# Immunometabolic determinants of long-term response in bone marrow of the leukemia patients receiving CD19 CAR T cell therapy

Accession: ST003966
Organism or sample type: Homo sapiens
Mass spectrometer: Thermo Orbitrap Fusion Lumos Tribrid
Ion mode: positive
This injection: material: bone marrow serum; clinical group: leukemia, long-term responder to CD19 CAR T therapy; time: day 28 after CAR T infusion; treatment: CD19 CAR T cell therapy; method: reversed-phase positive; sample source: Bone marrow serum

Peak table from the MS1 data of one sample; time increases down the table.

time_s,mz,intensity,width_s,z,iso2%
451,603.6002,3.0e6,5,-,-
451,920.3533,2.8e6,3,-,-
451,755.7380,2.7e6,2,-,-
451,644.1489,2.5e6,2,-,-
451,850.2044,2.4e6,5,-,-
451,755.6273,2.1e6,2,-,-
452,830.3237,5.0e6,5,-,-
452,1105.7596,4.4e6,3,3,-
452,737.2870,4.1e6,4,1,-
452,1185.5612,3.6e6,3,-,-
452,603.7818,2.8e6,4,-,-
452,947.6519,2.4e6,5,-,-
452,1186.0636,2.4e6,4,-,-
452,1054.4001,2.3e6,4,-,-
452,1185.6900,2.1e6,5,-,-
452,805.5607,2.0e6,2,-,-
452,1072.9102,1.8e6,5,-,-
452,971.3756,1.5e6,3,-,-
452,1346.2133,5.6e6,2,-,-
452,715.7208,4.9e6,3,-,-
452,829.3217,4.1e6,5,-,-
452,974.5885,4.0e6,3,3,-
452,1096.1602,3.6e6,3,-,-
452,1065.6190,3.5e6,3,-,-
452,1252.7526,3.4e6,2,-,-
452,1198.5683,2.9e6,4,-,-
452,1160.5563,2.7e6,5,-,-
452,1198.6965,2.7e6,4,-,-
452,1185.3043,2.2e6,3,-,-
452,1073.0771,2.2e6,5,-,-
452,1176.5602,1.6e6,5,2,-
452,1106.6009,1.5e6,5,-,-
452,1087.5307,1.4e6,3,-,-
453,1096.2867,6.5e6,2,2,-
453,1170.0619,6.3e6,3,-,-
453,943.2545,6.0e6,3,-,-
453,1253.0425,5.9e6,2,-,-
453,1039.6101,5.9e6,3,3,-
453,1096.9123,5.8e6,2,-,-
453,1170.1869,5.7e6,2,-,-
